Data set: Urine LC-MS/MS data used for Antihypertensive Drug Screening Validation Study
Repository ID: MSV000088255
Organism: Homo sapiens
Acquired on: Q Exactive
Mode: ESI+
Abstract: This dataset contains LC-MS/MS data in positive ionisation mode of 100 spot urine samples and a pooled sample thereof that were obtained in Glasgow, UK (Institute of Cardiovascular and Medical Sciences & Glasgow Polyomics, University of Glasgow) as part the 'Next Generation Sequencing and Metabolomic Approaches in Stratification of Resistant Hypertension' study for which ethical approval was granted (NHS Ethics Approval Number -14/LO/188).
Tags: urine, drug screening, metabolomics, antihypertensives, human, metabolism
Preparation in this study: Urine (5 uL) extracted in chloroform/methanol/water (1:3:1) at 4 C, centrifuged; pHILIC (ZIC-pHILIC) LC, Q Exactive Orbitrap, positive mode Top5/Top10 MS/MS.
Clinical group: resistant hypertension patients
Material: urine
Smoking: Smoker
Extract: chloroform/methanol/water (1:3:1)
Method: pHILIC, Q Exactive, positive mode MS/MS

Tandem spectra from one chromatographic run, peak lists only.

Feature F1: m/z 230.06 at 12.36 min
# main peaks, >10%
60.0559, 63.9949, 88.9903, 116.0012, 161.0230, 189.0167
# other peaks, <10%
70.0649, 100.9894, 108.0432, 143.0115, 171.0074

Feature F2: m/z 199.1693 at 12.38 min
# main peaks, >10%
55.0547, 69.0699, 111.1163
# other peaks, <10%
53.0026, 181.0710

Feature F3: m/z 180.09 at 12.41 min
# main peaks, >10%
56.9651, 105.0332, 116.0021
# other peaks, <10%
97.9909, 162.0761

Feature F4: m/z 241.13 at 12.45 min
# main peaks, >10%
83.0607, 93.0445, 110.0718, 122.0715, 164.0818, 170.0928, 224.1022
# other peaks, <10%
95.0600, 171.1135, 241.1283

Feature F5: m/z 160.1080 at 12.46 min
# main peaks, >10%
55.0545, 56.0499, 60.0560, 100.0756, 101.0599, 160.1083
# other peaks, <10%
59.0493, 72.0810, 82.0654, 83.0493, 98.0603, 118.0859

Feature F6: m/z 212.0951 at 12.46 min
# main peaks, >10%
58.0652, 72.0806, 123.0109, 212.0959
# other peaks, <10%
53.0023, 59.0493, 70.0649, 88.0754, 90.0914, 166.0527, 168.0685

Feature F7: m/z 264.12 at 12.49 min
# main peaks, >10%
90.0547, 132.0765, 264.1193

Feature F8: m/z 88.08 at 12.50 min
# main peaks, >10%
70.0650
# other peaks, <10%
71.0605

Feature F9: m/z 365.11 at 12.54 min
# main peaks, >10%
79.0717, 112.8813, 154.0376, 185.0431, 197.8370, 203.0521, 269.9847
# other peaks, <10%
66.9903

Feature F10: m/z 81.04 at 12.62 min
# main peaks, >10%
53.9976, 54.0343

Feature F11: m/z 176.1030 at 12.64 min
# main peaks, >10%
60.0559, 70.0650, 71.0493, 130.0981, 176.1030
# other peaks, <10%
74.0232, 88.0392, 99.0437, 117.0546, 134.0821

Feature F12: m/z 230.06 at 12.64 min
# main peaks, >10%
60.0559, 63.9948, 88.9902, 108.0433, 116.0012, 161.0230, 189.0168
# other peaks, <10%
61.9795, 100.9903, 171.0074

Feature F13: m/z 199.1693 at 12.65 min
# main peaks, >10%
55.0544, 69.0700, 111.1164
# other peaks, <10%
53.0026, 181.0710

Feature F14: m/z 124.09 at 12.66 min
# main peaks, >10%
83.0606, 124.0865
# other peaks, <10%
59.0691, 80.0491, 96.0442

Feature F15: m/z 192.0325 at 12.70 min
# main peaks, >10%
58.9952, 86.9901, 88.0391, 100.0212, 105.0007, 146.0267, 146.0600, 192.0323
# other peaks, <10%
76.0394

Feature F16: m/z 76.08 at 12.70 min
# main peaks, >10%
58.0656, 59.0731

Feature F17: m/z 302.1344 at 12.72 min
# main peaks, >10%
95.0601, 96.0684, 109.0763, 170.0926
# other peaks, <10%
97.0758, 126.1024, 302.1342

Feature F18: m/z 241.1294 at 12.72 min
# main peaks, >10%
69.0334, 83.0600, 86.0596, 93.0444, 95.0600, 110.0717, 156.0776
# other peaks, <10%
68.0496, 142.9482, 223.1190

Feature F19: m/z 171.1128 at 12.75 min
# main peaks, >10%
57.0575, 72.0446, 108.0806, 125.1077, 171.1134
# other peaks, <10%
55.0542, 84.0809, 89.0706

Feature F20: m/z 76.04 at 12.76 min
# main peaks, >10%
58.0655, 59.0731

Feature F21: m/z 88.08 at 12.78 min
# main peaks, >10%
70.0650, 88.0761
# other peaks, <10%
71.0492

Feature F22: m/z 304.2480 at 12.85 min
# main peaks, >10%
55.0548, 69.0700, 111.1164, 164.9301, 199.1686
# other peaks, <10%
53.0025

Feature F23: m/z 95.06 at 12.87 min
# main peaks, >10%
53.9977, 54.0343, 95.0600
# other peaks, <10%
68.0496

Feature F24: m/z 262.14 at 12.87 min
# main peaks, >10%
84.0810, 130.0868, 147.1121, 199.1074, 262.1402
# other peaks, <10%
56.0498, 70.0288, 216.1342, 245.1120

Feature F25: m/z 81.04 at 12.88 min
# main peaks, >10%
53.9977, 54.0343

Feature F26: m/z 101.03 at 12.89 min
# main peaks, >10%
55.0293, 59.0607
# other peaks, <10%
60.0443

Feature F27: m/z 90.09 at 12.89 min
# main peaks, >10%
70.0650, 72.0810, 90.0912

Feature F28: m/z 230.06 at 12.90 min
# main peaks, >10%
60.0560, 100.0756, 116.0013, 161.0230, 189.0168
# other peaks, <10%
63.9951, 88.9905, 100.9905, 108.0435, 213.0278

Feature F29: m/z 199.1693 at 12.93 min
# main peaks, >10%
55.0544, 69.0700, 111.1164
# other peaks, <10%
53.0023, 181.0711

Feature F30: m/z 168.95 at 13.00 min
# main peaks, >10%
100.0754, 123.0548, 128.9541
# other peaks, <10%
62.9819

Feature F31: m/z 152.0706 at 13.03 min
# main peaks, >10%
65.0386, 110.0596, 152.0709
# other peaks, <10%
60.9624, 69.0699, 92.0496, 97.0738, 111.0442

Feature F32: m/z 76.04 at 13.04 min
# main peaks, >10%
58.0656, 59.0731

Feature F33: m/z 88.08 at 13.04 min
# main peaks, >10%
70.0650
# other peaks, <10%
53.0389, 71.0492

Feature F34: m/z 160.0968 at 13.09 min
# main peaks, >10%
70.0651, 79.0540, 98.0602, 116.0711, 142.0866, 160.0968
# other peaks, <10%
53.0389, 55.0543, 56.0498, 68.0491, 69.0335, 72.0806, 73.0282, 80.0491, 81.0336, 83.0492, 95.0486, 97.0648, 100.0754, 125.0599

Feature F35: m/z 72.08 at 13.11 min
# main peaks, >10%
55.0548, 57.0578, 72.0810
# other peaks, <10%
53.0389, 64.1046

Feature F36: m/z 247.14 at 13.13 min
# main peaks, >10%
70.0650, 116.0712, 132.0766, 247.1406
# other peaks, <10%
115.0870, 124.0867, 159.0776

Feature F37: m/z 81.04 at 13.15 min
# main peaks, >10%
53.9977, 54.0342

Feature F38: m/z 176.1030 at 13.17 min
# main peaks, >10%
55.0181, 56.0499, 70.0651, 98.0602, 116.0711, 176.1030
# other peaks, <10%
60.0560, 71.0493, 99.0437, 140.0807, 158.0926

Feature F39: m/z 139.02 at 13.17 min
# main peaks, >10%
56.9651, 122.0598

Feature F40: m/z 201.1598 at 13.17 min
# main peaks, >10%
55.0548, 72.0446, 83.0493, 100.0755, 142.0866, 201.1590
# other peaks, <10%
60.0809, 70.0650, 160.0968

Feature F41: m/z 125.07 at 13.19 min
# main peaks, >10%
96.0685, 97.0757, 125.0705
# other peaks, <10%
81.0447, 84.0444

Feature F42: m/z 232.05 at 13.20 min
# main peaks, >10%
60.0559, 70.0650, 117.9984, 163.0202, 191.0139, 232.0520
# other peaks, <10%
65.9917, 100.0763, 102.9861, 108.0431, 128.9542, 215.0263, 215.1161

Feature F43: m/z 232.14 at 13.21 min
# main peaks, >10%
60.0558, 70.0654, 117.9982, 163.0195, 191.0136, 232.1392
# other peaks, <10%
65.9922, 90.9876, 108.0431, 119.0189, 128.9542, 173.0922, 215.0263, 215.1131

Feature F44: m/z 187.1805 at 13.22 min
# main peaks, >10%
86.0962, 128.1072, 187.1816
# other peaks, <10%
58.0655, 60.0443, 60.0811, 69.0700, 72.0446

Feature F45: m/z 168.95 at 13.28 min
# main peaks, >10%
62.9819, 123.0554, 128.9538

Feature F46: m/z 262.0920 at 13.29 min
# main peaks, >10%
55.0183, 56.0497, 70.0649, 91.0543, 98.0600, 101.0232, 116.0710, 119.0497, 136.0754, 138.0555, 144.0650, 180.0653, 216.0314
# other peaks, <10%
73.0282, 95.0495, 133.0975, 141.1402, 162.0766, 198.0775, 216.0860, 230.2859

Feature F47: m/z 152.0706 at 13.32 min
# main peaks, >10%
65.0387, 110.0598, 152.0713
# other peaks, <10%
69.0699, 95.0601, 111.0442, 134.0596

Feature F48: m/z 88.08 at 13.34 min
# main peaks, >10%
70.0650
# other peaks, <10%
53.0389

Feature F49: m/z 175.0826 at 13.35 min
# main peaks, >10%
60.0558, 70.0289, 74.0240, 87.0549, 98.0233, 99.0073, 112.0506, 116.0342, 133.0611, 158.0565, 175.0834
# other peaks, <10%
88.0392, 98.0352, 115.0507

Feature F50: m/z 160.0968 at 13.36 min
# main peaks, >10%
70.0651, 72.0810, 79.0544, 98.0602, 100.0754, 142.0864, 160.0966
# other peaks, <10%
53.0385, 55.0546, 68.0496, 69.0334, 81.0329, 83.0492, 116.0698, 125.0599

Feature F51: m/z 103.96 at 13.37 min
# main peaks, >10%
58.0656, 62.9820, 86.0604
# other peaks, <10%
62.0601
